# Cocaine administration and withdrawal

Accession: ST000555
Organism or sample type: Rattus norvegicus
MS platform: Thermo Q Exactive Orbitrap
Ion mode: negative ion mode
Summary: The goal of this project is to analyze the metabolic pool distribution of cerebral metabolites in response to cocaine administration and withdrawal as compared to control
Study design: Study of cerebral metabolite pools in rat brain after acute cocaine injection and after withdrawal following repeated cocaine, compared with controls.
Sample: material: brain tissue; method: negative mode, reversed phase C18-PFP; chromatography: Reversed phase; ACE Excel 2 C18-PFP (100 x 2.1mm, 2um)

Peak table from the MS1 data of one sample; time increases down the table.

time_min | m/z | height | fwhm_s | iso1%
0.65 | 338.0 | 1.7e4 | 4 | -
0.65 | 522.9 | 1.7e4 | 6 | -
0.65 | 852.8 | 1.7e4 | 6 | -
0.65 | 649.9 | 1.7e4 | 4 | -
0.65 | 812.1 | 1.6e4 | 3 | -
0.65 | 843.9 | 1.5e4 | 4 | -
0.65 | 474.2 | 1.5e4 | 2 | -
0.65 | 465.0 | 1.5e4 | 2 | -
0.65 | 589.9 | 1.4e4 | 3 | -
0.65 | 163.2 | 1.4e4 | 4 | -
0.65 | 517.9 | 1.4e4 | 6 | -
0.65 | 348.0 | 1.3e4 | 4 | -
0.65 | 659.7 | 1.3e4 | 3 | -
0.65 | 952.3 | 1.3e4 | 3 | -
0.66 | 436.0 | 5.2e4 | 3 | 34
0.66 | 123.1 | 4.3e4 | 3 | -
0.66 | 331.1 | 4.1e4 | 3 | -
0.66 | 269.1 | 4.0e4 | 3 | -
0.66 | 382.9 | 3.9e4 | 3 | -
0.66 | 275.2 | 3.8e4 | 3 | -
0.66 | 721.8 | 3.5e4 | 3 | 66
0.66 | 979.1 | 3.3e4 | 4 | -
0.66 | 208.0 | 3.2e4 | 4 | -
0.66 | 217.1 | 3.0e4 | 5 | -
0.66 | 844.6 | 2.8e4 | 4 | -
0.66 | 432.0 | 2.7e4 | 3 | -
0.66 | 322.0 | 2.7e4 | 3 | -
0.66 | 317.2 | 2.7e4 | 3 | -
0.66 | 965.8 | 2.5e4 | 4 | -
0.66 | 773.7 | 2.5e4 | 4 | -
0.66 | 442.9 | 2.4e4 | 5 | -
0.66 | 657.7 | 2.3e4 | 2 | -
0.66 | 557.9 | 2.3e4 | 4 | -
0.66 | 706.8 | 2.3e4 | 4 | -
0.66 | 434.8 | 2.3e4 | 4 | -
0.66 | 887.7 | 2.3e4 | 4 | -
0.66 | 855.8 | 2.2e4 | 2 | -
0.66 | 948.6 | 2.2e4 | 3 | -
0.66 | 778.5 | 2.2e4 | 2 | -
0.66 | 607.1 | 2.2e4 | 4 | -
0.66 | 889.2 | 2.2e4 | 3 | -
0.66 | 456.8 | 2.1e4 | 3 | -
0.66 | 288.1 | 2.1e4 | 3 | -
0.66 | 877.0 | 2.1e4 | 2 | -
0.66 | 806.5 | 2.0e4 | 3 | -
0.66 | 780.9 | 2.0e4 | 3 | -
0.66 | 958.7 | 1.9e4 | 4 | -
0.66 | 406.9 | 1.9e4 | 4 | -
0.66 | 495.0 | 1.8e4 | 4 | -
0.66 | 849.7 | 1.8e4 | 3 | -
0.66 | 370.0 | 1.8e4 | 4 | -
0.66 | 575.8 | 1.8e4 | 4 | -
0.66 | 556.9 | 1.6e4 | 3 | -
0.66 | 521.7 | 1.4e4 | 5 | -
0.66 | 278.1 | 1.3e4 | 6 | -
0.67 | 93.0 | 5.0e4 | 3 | -
0.67 | 252.1 | 4.4e4 | 3 | -
0.67 | 748.9 | 3.5e4 | 3 | -
0.67 | 170.6 | 3.5e4 | 2 | -
0.67 | 441.8 | 3.5e4 | 4 | -
0.67 | 846.1 | 3.2e4 | 2 | -
0.67 | 740.9 | 2.9e4 | 3 | -
0.67 | 340.0 | 2.9e4 | 2 | -
0.67 | 409.9 | 2.7e4 | 2 | -
0.67 | 890.0 | 2.6e4 | 3 | -
0.67 | 892.3 | 2.5e4 | 2 | -
0.67 | 228.2 | 2.4e4 | 3 | -
0.67 | 880.7 | 2.4e4 | 3 | -
0.67 | 328.0 | 2.2e4 | 3 | -
0.67 | 203.0 | 2.1e4 | 5 | -
0.67 | 963.9 | 2.1e4 | 4 | -
0.67 | 899.0 | 2.1e4 | 4 | -
0.67 | 908.6 | 2.1e4 | 2 | -
0.67 | 733.8 | 2.1e4 | 4 | -
0.67 | 898.0 | 2.0e4 | 4 | -
0.67 | 386.0 | 2.0e4 | 5 | -
0.67 | 159.1 | 1.9e4 | 6 | -
0.67 | 602.7 | 1.9e4 | 4 | -
0.67 | 202.2 | 1.8e4 | 4 | -
0.67 | 253.2 | 1.8e4 | 4 | -
0.67 | 810.8 | 1.8e4 | 5 | -
0.67 | 239.1 | 1.7e4 | 2 | -
0.67 | 493.9 | 1.7e4 | 4 | -
0.67 | 692.8 | 1.7e4 | 5 | -
0.67 | 254.1 | 1.6e4 | 3 | -
0.67 | 985.7 | 1.5e4 | 5 | -
0.67 | 255.1 | 1.4e4 | 3 | -
0.67 | 665.4 | 1.3e4 | 4 | -
0.67 | 263.0 | 4.6e4 | 3 | -
0.67 | 411.0 | 4.4e4 | 3 | 25
0.67 | 403.0 | 4.3e4 | 4 | -
0.67 | 225.1 | 4.1e4 | 2 | -
0.67 | 105.0 | 3.9e4 | 3 | -
0.67 | 166.2 | 3.8e4 | 2 | -
0.67 | 149.1 | 3.6e4 | 4 | -
0.67 | 175.1 | 3.4e4 | 2 | -
0.67 | 270.0 | 3.3e4 | 3 | -
0.67 | 461.9 | 3.0e4 | 4 | 47
0.67 | 423.9 | 2.8e4 | 4 | -
0.67 | 784.9 | 2.6e4 | 3 | 67
0.67 | 438.9 | 2.6e4 | 4 | -
0.67 | 274.1 | 2.5e4 | 4 | -
0.67 | 321.0 | 2.5e4 | 4 | -
0.67 | 921.5 | 2.3e4 | 4 | -
0.67 | 884.6 | 2.3e4 | 3 | -
0.67 | 444.0 | 2.3e4 | 4 | -
0.67 | 549.9 | 2.3e4 | 5 | -
0.67 | 232.1 | 2.2e4 | 6 | -
0.67 | 879.4 | 2.1e4 | 3 | -
0.67 | 349.1 | 2.1e4 | 4 | -
0.67 | 219.0 | 2.1e4 | 4 | -
0.67 | 774.3 | 2.1e4 | 6 | -
0.67 | 820.1 | 1.9e4 | 2 | -
0.67 | 786.8 | 1.9e4 | 3 | -
0.67 | 447.1 | 1.7e4 | 2 | -
0.67 | 380.1 | 1.6e4 | 5 | -
0.67 | 115.0 | 1.6e4 | 2 | -
0.67 | 732.9 | 1.5e4 | 2 | -
0.67 | 594.0 | 1.4e4 | 5 | -
0.67 | 951.5 | 1.4e4 | 4 | -
0.67 | 987.5 | 1.4e4 | 2 | -
0.67 | 687.7 | 1.4e4 | 4 | -
0.67 | 448.0 | 1.4e4 | 5 | -
0.67 | 177.1 | 1.2e4 | 2 | -
0.68 | 350.3 | 4.2e4 | 3 | -
0.68 | 382.0 | 3.4e4 | 4 | -
0.68 | 130.1 | 3.1e4 | 3 | -
0.68 | 250.0 | 3.1e4 | 2 | -
0.68 | 346.3 | 3.0e4 | 3 | -
0.68 | 222.1 | 2.9e4 | 4 | -
0.68 | 116.1 | 2.9e4 | 2 | -
0.68 | 285.0 | 2.8e4 | 3 | -
0.68 | 583.8 | 2.6e4 | 2 | -
0.68 | 369.0 | 2.5e4 | 2 | -
0.68 | 600.1 | 2.5e4 | 2 | -
0.68 | 543.8 | 2.4e4 | 4 | -
0.68 | 355.0 | 2.3e4 | 5 | -
0.68 | 257.1 | 2.1e4 | 2 | -
0.68 | 479.9 | 2.1e4 | 5 | -
0.68 | 449.1 | 2.0e4 | 2 | -
0.68 | 869.8 | 2.0e4 | 2 | -
0.68 | 500.9 | 1.8e4 | 5 | -
0.68 | 941.5 | 1.8e4 | 3 | -
0.68 | 894.9 | 1.8e4 | 6 | -
0.68 | 915.2 | 1.7e4 | 3 | -
0.68 | 955.7 | 1.6e4 | 2 | -
0.68 | 277.1 | 1.6e4 | 2 | -
0.68 | 797.3 | 1.5e4 | 2 | -
0.68 | 264.0 | 1.5e4 | 1 | -
0.68 | 959.9 | 1.5e4 | 4 | -
0.68 | 564.9 | 1.4e4 | 6 | -
0.68 | 574.8 | 1.4e4 | 2 | -
0.68 | 617.0 | 1.3e4 | 3 | -
0.68 | 532.1 | 1.3e4 | 3 | -
0.68 | 85.0 | 1.2e4 | 3 | -
0.68 | 819.1 | 9.8e3 | 3 | -
0.69 | 363.1 | 3.9e4 | 3 | -
0.69 | 391.9 | 3.3e4 | 2 | -
0.69 | 307.1 | 3.2e4 | 6 | -
0.69 | 387.0 | 2.9e4 | 7 | -
0.69 | 590.9 | 2.7e4 | 2 | -
0.69 | 866.7 | 2.3e4 | 2 | -
0.69 | 559.1 | 2.0e4 | 3 | -
0.69 | 749.8 | 1.9e4 | 5 | -
0.69 | 554.0 | 1.8e4 | 2 | -
0.69 | 584.8 | 1.8e4 | 5 | -
0.69 | 910.8 | 1.6e4 | 2 | -
0.69 | 761.8 | 1.5e4 | 2 | -
0.69 | 121.1 | 1.5e4 | 2 | -
0.69 | 842.4 | 1.4e4 | 3 | -
0.69 | 151.0 | 1.3e4 | 2 | -
0.69 | 530.3 | 1.3e4 | 3 | -
0.69 | 247.0 | 1.1e4 | 2 | -
0.69 | 752.9 | 3.7e4 | 2 | -
0.69 | 251.0 | 3.4e4 | 5 | -
0.69 | 205.0 | 3.0e4 | 5 | -
0.69 | 563.0 | 3.0e4 | 2 | -
0.69 | 189.1 | 2.6e4 | 3 | -
0.69 | 578.9 | 2.6e4 | 4 | 48
0.69 | 525.0 | 2.4e4 | 2 | -
0.69 | 737.0 | 2.1e4 | 3 | -
0.69 | 531.0 | 1.7e4 | 6 | -
0.70 | 882.8 | 4.5e4 | 3 | -
0.70 | 904.7 | 3.9e4 | 4 | -
0.70 | 920.8 | 3.8e4 | 1 | -
0.70 | 546.9 | 3.6e4 | 2 | 54
0.70 | 553.0 | 2.6e4 | 2 | -
0.70 | 721.0 | 2.6e4 | 2 | -
0.70 | 746.8 | 2.2e4 | 4 | -
0.70 | 705.0 | 2.1e4 | 5 | -
0.70 | 103.1 | 2.0e4 | 4 | -
0.70 | 520.9 | 1.9e4 | 6 | 20
0.70 | 566.0 | 1.3e4 | 1 | -
0.70 | 534.0 | 1.0e4 | 2 | -
0.70 | 726.8 | 6.1e3 | 3 | -
0.70 | 670.4 | 4.7e4 | 3 | -
0.70 | 888.9 | 4.0e4 | 2 | -
0.70 | 844.2 | 2.9e4 | 2 | -
0.70 | 699.0 | 2.4e4 | 2 | -
0.70 | 947.6 | 2.1e4 | 5 | -
0.70 | 490.9 | 1.7e4 | 7 | -
0.70 | 676.6 | 1.6e4 | 2 | -
0.70 | 630.9 | 8.8e3 | 3 | -
0.70 | 470.1 | 6.6e3 | 3 | -
0.70 | 259.3 | 6.6e3 | 2 | -
0.71 | 323.1 | 4.7e4 | 4 | 10
0.71 | 321.9 | 3.6e4 | 2 | -
0.71 | 872.7 | 1.2e4 | 2 | -
0.71 | 973.0 | 8.7e3 | 3 | -
0.71 | 805.1 | 8.0e3 | 2 | -
0.71 | 949.2 | 7.1e3 | 3 | -
0.71 | 645.3 | 6.9e3 | 2 | -
0.71 | 857.1 | 6.3e3 | 3 | -
0.72 | 438.0 | 4.7e4 | 2 | 34
0.72 | 221.1 | 4.1e4 | 4 | -
0.72 | 183.0 | 3.6e4 | 3 | -
0.72 | 785.9 | 3.3e4 | 2 | -
0.72 | 954.0 | 2.9e4 | 3 | 41
0.72 | 443.9 | 1.5e4 | 3 | 30
0.72 | 883.8 | 1.4e4 | 3 | -
0.72 | 701.8 | 1.2e4 | 3 | 53
0.72 | 802.1 | 8.1e3 | 2 | -
0.72 | 793.0 | 8.0e3 | 2 | -
0.72 | 192.1 | 7.6e3 | 3 | -
0.72 | 213.2 | 6.5e3 | 3 | -
0.72 | 792.0 | 6.2e3 | 2 | -
0.73 | 598.9 | 2.5e4 | 2 | 26
0.73 | 618.0 | 1.5e4 | 8 | -
0.73 | 818.1 | 1.2e4 | 2 | -
0.73 | 689.0 | 1.2e4 | 3 | -
0.73 | 356.1 | 6.6e3 | 2 | -
0.73 | 821.1 | 6.2e3 | 3 | -
0.73 | 206.1 | 6.1e3 | 3 | -
0.73 | 354.2 | 1.8e4 | 3 | -
0.73 | 767.1 | 9.3e3 | 6 | 51
0.73 | 706.1 | 6.3e3 | 3 | -
0.74 | 606.0 | 2.5e4 | 6 | 34
0.74 | 362.1 | 2.3e4 | 2 | -
0.74 | 207.8 | 2.2e4 | 3 | -
0.74 | 846.0 | 6.3e3 | 2 | -
0.75 | 158.1 | 2.2e4 | 3 | -
0.75 | 220.0 | 1.1e4 | 3 | -
0.75 | 188.2 | 1.0e4 | 3 | -
0.75 | 159.1 | 9.6e3 | 3 | -
0.75 | 100.0 | 6.1e3 | 3 | -
0.75 | 316.2 | 2.9e4 | 4 | 22
0.75 | 233.1 | 1.2e4 | 3 | 17
0.75 | 242.2 | 8.6e3 | 2 | -
0.75 | 445.9 | 7.9e3 | 2 | -
0.76 | 225.1 | 4.9e4 | 3 | -
0.76 | 527.1 | 8.3e3 | 3 | -
0.77 | 365.1 | 3.4e4 | 4 | 31
0.77 | 144.1 | 1.6e4 | 3 | -
0.77 | 407.5 | 1.6e4 | 3 | -
0.77 | 478.7 | 1.4e4 | 2 | -
0.77 | 372.1 | 1.1e4 | 3 | -
0.77 | 275.2 | 6.0e3 | 3 | -
0.78 | 160.1 | 1.3e4 | 3 | -
0.78 | 278.2 | 1.1e4 | 3 | -
0.78 | 274.1 | 1.1e4 | 2 | -
0.78 | 414.0 | 9.0e3 | 2 | -
0.78 | 649.1 | 9.0e3 | 2 | -
0.78 | 648.0 | 8.4e3 | 3 | -
0.78 | 398.1 | 7.5e3 | 2 | -
0.78 | 251.3 | 6.5e3 | 3 | -
0.78 | 299.1 | 2.5e4 | 3 | 23
0.78 | 351.2 | 1.0e4 | 3 | -
0.78 | 228.1 | 8.2e3 | 4 | -
0.78 | 610.0 | 7.5e3 | 2 | -
0.78 | 545.1 | 6.7e3 | 2 | 56
0.78 | 267.1 | 6.0e3 | 3 | -
0.79 | 771.1 | 2.8e4 | 2 | 24
0.79 | 756.2 | 1.4e4 | 5 | -
0.79 | 305.1 | 1.4e4 | 3 | -
0.79 | 605.1 | 9.8e3 | 5 | -
0.80 | 425.0 | 3.1e4 | 2 | -
0.80 | 601.2 | 3.1e4 | 3 | 10
0.80 | 756.8 | 2.8e4 | 2 | 21
0.80 | 658.1 | 2.3e4 | 6 | 38
0.80 | 485.0 | 1.8e4 | 3 | -
0.80 | 239.2 | 1.3e4 | 4 | 23
0.80 | 691.1 | 6.6e3 | 2 | 65
0.81 | 383.2 | 3.0e4 | 2 | 18
0.81 | 256.2 | 2.9e4 | 2 | 22
0.81 | 335.1 | 2.7e4 | 2 | 15
0.81 | 845.0 | 1.4e4 | 2 | -
0.81 | 839.2 | 1.2e4 | 2 | -
0.81 | 760.0 | 6.5e3 | 2 | -
0.81 | 564.9 | 6.2e3 | 3 | -
0.81 | 892.9 | 1.7e4 | 2 | 37
0.81 | 132.0 | 7.5e3 | 2 | -
0.81 | 201.1 | 7.5e3 | 2 | -
0.81 | 541.1 | 6.9e3 | 2 | -
0.82 | 181.1 | 1.5e4 | 3 | 19
0.82 | 700.1 | 7.2e3 | 2 | 54
0.82 | 297.2 | 6.1e3 | 3 | -
0.83 | 196.1 | 5.0e4 | 2 | -
0.83 | 292.1 | 1.7e4 | 2 | 21
0.83 | 321.1 | 7.8e3 | 2 | -
0.83 | 325.2 | 7.4e3 | 2 | 22
0.84 | 197.1 | 4.4e4 | 2 | 12
0.84 | 266.1 | 2.9e4 | 2 | -
0.84 | 236.1 | 2.4e4 | 2 | -
0.84 | 194.0 | 9.3e3 | 4 | -
0.84 | 647.0 | 7.7e3 | 2 | -
0.84 | 422.2 | 6.5e3 | 3 | -
0.84 | 970.2 | 1.7e4 | 2 | 27
0.84 | 206.0 | 1.3e4 | 2 | -
0.84 | 215.1 | 9.4e3 | 2 | -
0.84 | 409.2 | 7.1e3 | 2 | 21
0.85 | 781.9 | 1.2e4 | 2 | 29
0.85 | 703.0 | 8.0e3 | 2 | -
0.85 | 245.2 | 7.3e3 | 2 | -
0.85 | 768.1 | 6.0e3 | 4 | -
0.86 | 763.2 | 2.1e4 | 7 | 27
0.86 | 604.9 | 1.8e4 | 3 | -
0.86 | 839.1 | 1.8e4 | 3 | 32
0.86 | 710.8 | 1.7e4 | 3 | -
0.86 | 820.1 | 1.3e4 | 2 | 39
0.86 | 276.1 | 1.2e4 | 2 | -
0.86 | 545.3 | 8.4e3 | 2 | -
0.86 | 587.0 | 7.8e3 | 4 | 29
0.86 | 874.0 | 7.1e3 | 3 | 29
0.86 | 554.2 | 6.9e3 | 4 | -
0.87 | 359.2 | 1.8e4 | 2 | 23
0.87 | 208.1 | 9.2e3 | 6 | -
0.87 | 235.1 | 2.2e4 | 2 | -
0.88 | 533.8 | 2.3e4 | 1 | 19
0.88 | 172.1 | 2.2e4 | 2 | -
0.88 | 838.2 | 1.1e4 | 3 | -
0.88 | 262.1 | 7.6e3 | 2 | -
0.88 | 309.2 | 6.8e3 | 2 | -
0.88 | 166.1 | 6.0e3 | 2 | -
0.88 | 387.0 | 6.0e3 | 4 | 35
0.89 | 318.1 | 1.4e4 | 2 | 17
0.89 | 237.1 | 7.3e3 | 3 | -
0.89 | 389.1 | 6.4e3 | 2 | 41
0.89 | 287.2 | 6.3e3 | 2 | -
0.90 | 567.0 | 9.9e3 | 3 | 29
0.90 | 280.1 | 8.5e3 | 2 | -
0.90 | 233.0 | 7.8e3 | 2 | -
0.90 | 178.0 | 7.0e3 | 3 | -
0.90 | 199.1 | 8.6e3 | 3 | -
0.90 | 734.4 | 7.0e3 | 3 | 42
0.91 | 710.9 | 1.1e4 | 3 | -
0.92 | 647.0 | 7.1e3 | 2 | -
0.92 | 333.2 | 6.1e3 | 2 | -
0.92 | 346.2 | 6.0e3 | 2 | -
0.93 | 867.2 | 1.8e4 | 2 | 40
0.93 | 612.2 | 1.0e4 | 2 | 41
0.93 | 222.1 | 8.1e3 | 2 | -
0.93 | 309.2 | 7.2e3 | 2 | -
0.94 | 201.1 | 3.8e4 | 4 | 13
0.94 | 393.1 | 2.3e4 | 2 | 21
0.94 | 190.1 | 1.9e4 | 2 | -
0.94 | 265.2 | 1.5e4 | 2 | -
0.95 | 288.2 | 1.5e4 | 2 | 24
0.95 | 949.1 | 1.0e4 | 2 | 31
0.95 | 357.1 | 1.3e4 | 2 | -
0.95 | 501.9 | 1.0e4 | 1 | -
0.95 | 205.0 | 9.5e3 | 3 | -
0.96 | 589.0 | 3.8e4 | 2 | 24
0.96 | 187.1 | 1.2e4 | 3 | 17
0.96 | 123.0 | 9.3e3 | 2 | -
0.96 | 160.0 | 8.8e3 | 2 | -
0.96 | 542.3 | 7.4e3 | 2 | 37
0.97 | 366.2 | 2.9e4 | 2 | 29
0.97 | 372.1 | 2.1e4 | 2 | 22
0.97 | 245.1 | 1.4e4 | 2 | -
0.97 | 611.0 | 1.3e4 | 1 | -
0.97 | 226.1 | 1.1e4 | 3 | -
0.98 | 486.9 | 6.5e3 | 3 | 38
0.99 | 243.1 | 4.0e4 | 2 | 10
0.99 | 413.2 | 1.7e4 | 5 | 14
0.99 | 872.9 | 7.9e3 | 3 | 41
0.99 | 414.0 | 6.5e3 | 6 | -
0.99 | 363.0 | 2.6e4 | 2 | 24
1.00 | 111.0 | 3.5e4 | 3 | -
1.00 | 147.0 | 1.8e4 | 3 | -
1.02 | 925.2 | 2.1e4 | 9 | 44
1.02 | 767.1 | 1.0e4 | 5 | 33
1.02 | 349.3 | 1.8e4 | 2 | 29
1.02 | 262.1 | 7.1e3 | 2 | -
1.02 | 259.2 | 6.6e3 | 2 | 23
1.03 | 978.0 | 2.1e4 | 3 | -
1.03 | 631.1 | 1.6e4 | 1 | 21
1.03 | 230.2 | 8.2e3 | 3 | -
1.04 | 397.1 | 4.6e4 | 2 | 16
1.04 | 978.4 | 3.8e4 | 4 | -
1.04 | 245.1 | 2.3e4 | 2 | 15
1.04 | 402.0 | 1.4e4 | 3 | 20
1.04 | 154.1 | 1.1e4 | 3 | -
1.04 | 628.1 | 1.1e4 | 2 | 33
1.04 | 303.1 | 1.1e4 | 2 | -
1.04 | 394.2 | 9.3e3 | 3 | 23
1.04 | 271.1 | 9.0e3 | 4 | -
1.04 | 300.0 | 7.3e3 | 3 | -
1.04 | 625.0 | 7.1e3 | 1 | 26
1.05 | 976.0 | 3.7e4 | 3 | 34
1.05 | 253.1 | 2.6e4 | 3 | -
